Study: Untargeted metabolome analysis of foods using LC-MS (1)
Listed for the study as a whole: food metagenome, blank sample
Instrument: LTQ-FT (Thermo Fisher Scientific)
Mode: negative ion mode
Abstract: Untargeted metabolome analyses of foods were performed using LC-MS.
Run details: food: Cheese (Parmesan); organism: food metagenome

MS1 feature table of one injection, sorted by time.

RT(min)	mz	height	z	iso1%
46.73	613.772	2.4e4	-	-
46.73	552.399	1.4e4	-	-
46.73	1263.637	1.2e4	1	106
46.76	662.351	2.5e4	1	27
46.76	394.590	2.1e4	-	-
46.76	1414.202	1.7e4	2	119
46.79	460.356	1.6e4	-	-
46.82	495.174	4.9e4	1	29
46.82	613.803	3.7e4	-	-
46.82	789.167	3.1e4	-	-
46.82	552.428	2.7e4	-	-
46.82	764.211	2.2e4	1	41
46.82	394.595	2.1e4	-	-
46.82	424.946	2.0e4	-	-
46.82	1104.826	1.3e4	-	-
46.82	748.238	1.2e4	-	-
46.82	1123.598	1.2e4	-	-
46.85	690.550	3.9e4	-	-
46.85	613.823	3.5e4	-	-
46.85	789.197	2.9e4	-	-
46.85	864.446	2.3e4	1	51
46.85	394.604	1.7e4	-	-
46.88	552.422	2.5e4	-	-
46.88	1212.574	1.9e4	-	-
46.88	1354.014	1.7e4	-	-
46.88	612.288	1.2e4	-	-
46.88	282.098	1.2e4	-	-
46.92	690.535	4.3e4	-	-
46.92	613.812	4.1e4	-	-
46.92	402.156	4.1e4	-	-
46.92	552.437	2.9e4	-	-
46.92	1102.627	2.8e4	1	66
46.92	1279.578	2.4e4	2	106
46.92	394.599	2.1e4	-	-
46.92	460.365	1.6e4	-	-
46.92	502.212	1.4e4	-	-
46.92	960.971	1.2e4	-	-
46.95	789.181	3.2e4	-	-
46.95	1212.598	3.1e4	-	-
46.95	473.182	1.8e4	1	40
46.95	1201.643	1.5e4	1	58
46.95	1371.188	1.1e4	-	-
47.01	1359.718	2.4e4	2	128
47.01	394.580	1.3e4	-	-
47.05	613.792	3.3e4	-	-
47.05	1370.182	2.6e4	2	108
47.05	1277.665	2.5e4	2	104
47.05	1159.115	2.2e4	2	141
47.05	424.934	1.7e4	-	-
47.05	502.197	1.2e4	-	-
47.08	690.522	4.0e4	-	-
47.08	394.586	1.8e4	-	-
47.08	920.687	1.6e4	-	-
47.08	460.351	1.5e4	-	-
47.08	236.097	1.2e4	-	-
47.08	236.096	1.1e4	-	-
47.10	602.271	1.5e4	-	-
47.13	613.812	3.9e4	-	-
47.13	1369.682	2.8e4	1	101
47.13	424.951	2.0e4	-	-
47.13	394.598	1.9e4	-	-
47.13	460.360	1.6e4	-	-
47.17	1043.486	5.7e4	2	98
47.17	917.477	5.3e4	1	46
47.17	789.200	2.9e4	-	-
47.17	1431.210	1.8e4	2	188
47.17	502.219	1.3e4	-	-
47.20	1314.104	3.7e4	-	-
47.20	789.186	3.2e4	-	-
47.20	1122.574	2.8e4	1	65
47.20	1122.559	2.1e4	-	-
47.20	394.604	1.8e4	-	-
47.20	920.719	1.7e4	-	-
47.23	365.171	2.2e4	-	-
47.23	552.449	2.1e4	-	-
47.23	269.804	1.1e4	-	-
47.26	690.541	4.3e4	-	-
47.26	613.819	4.0e4	-	-
47.26	613.830	3.1e4	-	-
47.26	690.559	3.0e4	-	-
47.26	736.391	2.4e4	1	58
47.26	1381.061	2.3e4	-	-
47.26	552.440	2.2e4	-	-
47.26	424.956	2.1e4	-	-
47.26	1141.665	1.8e4	1	80
47.26	424.960	1.8e4	-	-
47.26	460.366	1.7e4	-	-
47.26	1104.858	1.6e4	-	-
47.26	1348.940	1.6e4	-	-
47.26	394.608	1.5e4	-	-
47.26	1167.113	1.5e4	2	130
47.26	956.988	1.4e4	2	131
47.26	359.734	1.2e4	-	-
47.26	502.228	1.2e4	-	-
47.26	374.172	1.2e4	-	-
47.29	960.451	2.1e4	1	50
47.29	1458.129	1.9e4	2	129
47.29	424.965	1.7e4	-	-
47.29	1459.100	1.5e4	-	-
47.29	539.597	1.4e4	-	-
47.29	1130.113	1.2e4	-	-
47.32	690.533	3.3e4	-	-
47.32	1092.553	2.2e4	2	101
47.32	394.593	1.9e4	-	-
47.35	1368.722	2.6e4	1	87
47.35	1362.194	1.6e4	2	121
47.35	991.988	1.5e4	2	112
47.35	974.468	1.3e4	-	-
47.38	1426.414	1.2e4	-	-
47.52	849.450	4.3e4	1	43
47.52	613.818	1.5e4	-	-
47.55	1199.612	2.5e4	1	96
47.59	1407.836	2.3e4	1	82
47.59	820.382	1.3e4	2	110
47.62	603.360	2.5e4	1	30
47.62	690.515	1.7e4	-	-
47.62	789.156	1.3e4	-	-
47.66	1200.113	3.4e4	1	36
47.66	580.335	2.4e4	1	30
47.66	939.008	1.3e4	2	131
47.66	552.409	1.3e4	-	-
47.72	1093.593	1.9e4	1	61
47.72	1038.536	1.8e4	2	89
47.72	613.803	1.7e4	-	-
47.72	552.423	1.2e4	-	-
47.75	1154.593	2.9e4	1	63
47.75	652.309	2.0e4	1	25
47.78	820.423	4.2e4	1	41
47.82	1312.657	2.7e4	-	-
47.82	337.038	1.3e4	-	-
47.82	762.878	1.2e4	2	93
47.86	789.174	1.8e4	-	-
47.86	1420.782	1.7e4	1	83
47.86	424.946	1.1e4	-	-
47.93	424.958	1.8e4	-	-
47.93	973.027	1.7e4	2	98
47.93	1150.108	1.7e4	2	159
47.93	394.604	1.7e4	-	-
47.93	365.171	1.6e4	-	-
47.93	1360.217	1.3e4	2	100
47.93	920.723	1.3e4	-	-
47.93	460.367	1.1e4	-	-
47.96	1310.714	1.7e4	1	65
47.96	1104.856	1.1e4	-	-
48.00	962.021	6.0e4	2	117
48.00	957.007	3.1e4	2	122
48.00	1342.665	1.5e4	1	45
48.03	690.534	2.5e4	-	-
48.03	613.811	2.2e4	-	-
48.03	789.180	1.8e4	-	-
48.03	552.426	1.4e4	-	-
48.03	394.595	1.2e4	-	-
48.07	1248.137	2.5e4	2	153
48.07	204.066	1.8e4	1	17
48.07	690.512	1.3e4	-	-
48.16	1319.736	2.2e4	1	76
48.16	1219.672	1.6e4	1	76
48.19	1025.576	2.4e4	1	53
48.19	1393.685	1.7e4	2	140
48.23	729.344	6.1e4	1	42
48.31	204.066	2.3e4	-	-
48.35	1285.206	6.0e4	2	136
48.39	311.161	1.2e4	-	-
48.43	1333.250	2.1e4	2	155
48.48	301.177	2.1e4	-	-
48.48	204.067	2.0e4	1	18
48.52	960.471	3.7e4	2	110
48.52	703.329	1.8e4	1	36
48.52	897.520	1.2e4	1	53
48.59	1352.019	1.4e4	1	33
48.63	1351.684	1.4e4	1	43
48.63	1352.354	1.3e4	-	-
48.63	248.096	1.2e4	-	-
48.66	1053.504	4.6e4	1	56
48.70	1191.679	4.8e4	1	70
48.70	603.361	2.0e4	1	37
48.70	1362.195	1.3e4	2	157
48.73	971.579	4.4e4	1	45
48.73	1339.804	1.9e4	1	77
48.73	1276.233	1.3e4	2	126
48.77	1117.095	4.3e4	2	133
48.77	997.064	2.1e4	-	-
48.77	669.381	1.4e4	-	-
48.81	1018.563	5.5e4	2	108
48.81	394.594	1.4e4	-	-
48.84	1447.775	3.9e4	1	71
48.84	690.524	3.6e4	-	-
48.84	613.805	3.6e4	-	-
48.84	951.416	3.0e4	-	-
48.84	789.180	2.7e4	-	-
48.84	552.423	2.3e4	-	-
48.84	424.943	2.1e4	-	-
48.84	394.590	2.1e4	-	-
48.84	951.494	2.0e4	1	70
48.84	1003.551	1.5e4	1	43
48.84	920.697	1.4e4	-	-
48.84	1016.543	1.2e4	1	76
48.87	996.564	4.3e4	1	15
48.87	1124.128	2.7e4	-	-
48.87	1120.621	2.7e4	-	-
48.87	1127.655	2.1e4	-	-
48.87	1122.371	2.0e4	-	-
48.87	424.954	1.6e4	-	-
48.87	518.840	1.5e4	-	-
48.87	394.600	1.5e4	-	-
48.87	1125.889	1.5e4	-	-
48.87	920.724	1.4e4	-	-
48.87	955.470	1.3e4	-	-
48.87	1346.104	1.2e4	-	-
48.87	460.369	1.2e4	-	-
48.87	1104.860	1.2e4	-	-
48.90	864.460	4.8e4	2	93
48.90	690.547	3.3e4	-	-
48.90	613.816	2.8e4	-	-
48.90	1381.061	1.5e4	-	-
48.90	502.217	1.1e4	-	-
48.90	1343.896	1.1e4	-	-
48.93	613.827	2.7e4	-	-
48.93	552.440	1.9e4	-	-
48.96	359.182	1.2e4	-	-
48.99	690.537	2.6e4	-	-
48.99	1353.193	2.0e4	1	108
48.99	862.913	2.0e4	2	104
48.99	1324.731	1.5e4	1	75
48.99	552.433	1.5e4	-	-
49.03	887.943	2.0e4	2	91
49.06	940.954	2.4e4	2	113
49.06	248.096	2.3e4	-	-
49.10	796.398	2.7e4	1	49
49.10	1226.653	1.2e4	1	68
49.13	917.974	2.3e4	2	102
49.13	1029.518	1.9e4	2	118
49.17	1166.628	1.9e4	2	136
49.21	946.523	3.9e4	1	53
49.21	613.842	1.4e4	-	-
49.25	941.946	1.2e4	-	-
49.33	1323.673	2.7e4	1	70
49.33	956.998	2.0e4	2	109
49.33	1460.693	2.0e4	-	-
49.33	726.418	1.1e4	-	-
49.37	1377.233	1.4e4	2	164
49.37	1410.727	1.4e4	3	174
49.41	589.276	1.2e4	-	-
49.45	1011.024	6.7e4	2	108
49.45	333.149	5.7e4	1	14
49.45	628.290	1.7e4	1	24
49.45	1414.748	1.7e4	2	126
49.48	1324.733	2.5e4	1	79
49.48	1282.170	2.2e4	2	111
49.48	1461.696	1.7e4	-	-
49.48	1484.739	1.4e4	2	157
49.51	1095.067	3.6e4	2	114
49.51	810.924	2.3e4	2	93
49.51	923.483	2.1e4	1	50
49.51	895.914	1.8e4	2	89
49.51	1272.172	1.3e4	2	149
49.51	1286.184	1.2e4	2	123
49.55	691.825	5.2e4	-	-
49.55	913.940	4.6e4	2	91
49.55	1043.523	3.9e4	2	99
49.55	1020.517	1.9e4	2	118
49.55	906.941	1.8e4	-	-
49.55	964.982	1.1e4	2	114
49.55	922.911	1.1e4	2	94
49.58	787.389	1.3e4	1	51
49.58	1381.083	1.3e4	-	-
49.58	714.828	1.3e4	2	61
49.58	394.612	1.2e4	-	-
49.64	1059.554	5.8e4	2	107
49.64	394.602	1.6e4	-	-
49.64	424.953	1.4e4	-	-
49.64	1429.721	1.3e4	-	-
49.68	1427.715	3.3e4	2	146
49.68	1409.753	2.7e4	1	76
49.68	1019.554	1.4e4	2	99
49.68	394.608	1.4e4	-	-
49.68	1333.720	1.2e4	2	116
49.70	867.452	3.2e4	2	128
49.70	1429.219	2.7e4	1	26
49.70	1481.809	1.1e4	2	111
49.73	1037.034	3.3e4	2	137
49.73	907.452	2.9e4	2	118
49.73	613.819	2.6e4	-	-
49.73	789.191	2.1e4	-	-
49.73	552.439	1.9e4	-	-
49.73	910.958	1.7e4	1	52
49.73	1381.056	1.5e4	-	-
49.73	641.294	1.3e4	-	-
49.73	394.595	1.2e4	-	-
49.73	460.367	1.1e4	-	-
49.76	893.444	1.3e4	-	-
49.80	1040.541	6.2e4	2	106
49.80	1428.718	4.8e4	-	-
49.80	354.203	4.4e4	1	15
49.80	363.156	1.1e4	-	-
49.83	1189.139	5.0e4	2	138
49.83	649.345	3.8e4	1	40
49.83	1236.706	1.9e4	1	35
49.83	1000.552	1.5e4	1	61
49.87	1049.037	3.0e4	2	102
49.87	824.921	3.0e4	2	89
49.87	656.306	1.5e4	-	-
49.91	1209.595	4.3e4	1	79
49.91	399.156	2.8e4	1	23
49.91	694.297	2.0e4	1	52
49.91	1087.580	1.8e4	1	54
49.94	1070.091	4.0e4	2	124
49.94	1097.119	2.4e4	2	114
49.94	688.882	2.2e4	2	90
49.94	598.279	1.2e4	-	-
49.98	1016.035	5.3e4	2	120
49.98	817.427	2.1e4	-	-
49.98	1378.774	1.4e4	1	93
49.98	816.926	1.2e4	-	-
50.02	1368.678	2.8e4	2	84
50.02	503.251	2.3e4	-	-
50.02	986.510	1.5e4	2	117
50.02	294.131	1.4e4	-	-
50.02	482.104	1.3e4	-	-
50.02	1197.083	1.3e4	2	156
50.02	611.258	1.3e4	-	-
50.06	869.907	2.0e4	2	93
50.09	690.556	5.9e4	-	-
50.09	613.829	5.6e4	-	-
50.09	789.204	4.2e4	-	-
50.09	552.447	3.7e4	-	-
50.09	424.961	3.0e4	-	-
50.09	1381.075	3.0e4	-	-
50.09	394.611	2.9e4	-	-
50.09	920.733	2.4e4	-	-
50.09	460.375	2.1e4	-	-
50.09	502.225	2.0e4	-	-
50.09	368.301	1.8e4	-	-
50.09	519.965	1.3e4	-	-
50.13	1120.626	4.3e4	-	-
50.13	673.226	3.6e4	-	-
50.13	1125.886	2.6e4	-	-
50.13	1235.703	2.4e4	-	-
50.13	520.718	2.3e4	-	-
50.13	560.762	2.3e4	-	-
50.13	460.381	2.1e4	-	-
50.13	559.454	2.0e4	-	-
50.13	479.853	2.0e4	-	-
50.13	502.234	1.8e4	-	-
50.13	841.133	1.7e4	-	-
50.13	750.994	1.3e4	-	-
50.13	480.815	1.2e4	-	-
50.13	559.889	1.1e4	-	-
50.13	670.716	1.1e4	-	-
50.17	740.433	6.4e4	1	37
50.17	690.569	5.5e4	-	-
50.17	519.215	5.4e4	1	28
50.17	613.840	4.8e4	-	-
50.17	959.688	4.6e4	-	-
50.17	789.218	4.2e4	-	-
50.17	1381.109	3.3e4	-	-
50.17	846.079	3.0e4	-	-
50.17	552.457	2.7e4	-	-
50.17	424.968	2.6e4	-	-
50.17	671.969	2.5e4	-	-
50.17	966.131	2.4e4	-	-
50.17	394.615	2.3e4	-	-
50.17	674.488	2.1e4	-	-
50.17	482.104	1.9e4	-	-
50.17	564.723	1.8e4	-	-
50.17	450.507	1.8e4	-	-
50.17	840.151	1.6e4	-	-
50.17	520.341	1.5e4	-	-
50.17	517.348	1.5e4	-	-
50.17	516.235	1.4e4	-	-
50.17	517.596	1.3e4	-	-
50.17	449.382	1.2e4	-	-
50.20	690.579	6.4e4	-	-
50.20	613.850	6.2e4	-	-
50.20	964.836	6.2e4	-	-
50.20	962.255	6.1e4	-	-
50.20	562.956	6.1e4	-	-
50.20	614.744	5.3e4	-	-
50.20	789.231	5.0e4	-	-
50.20	750.211	4.9e4	-	-
50.20	967.431	4.9e4	-	-
50.20	516.976	4.2e4	-	-
50.20	561.199	4.0e4	-	-
50.20	563.838	3.9e4	-	-
50.20	675.755	3.9e4	-	-
50.20	424.977	3.3e4	-	-
50.20	847.075	3.3e4	-	-
50.20	610.571	3.2e4	-	-
50.20	518.466	2.8e4	-	-
50.20	483.724	2.3e4	-	-
50.20	394.625	2.1e4	-	-
50.20	562.515	1.9e4	-	-
50.20	749.429	1.6e4	-	-
50.20	481.781	1.6e4	-	-
50.20	1129.422	1.5e4	-	-
50.20	960.969	1.5e4	-	-
50.20	855.495	1.4e4	-	-
50.20	480.173	1.4e4	-	-
50.20	1132.112	1.3e4	2	109
50.20	1118.884	1.3e4	-	-
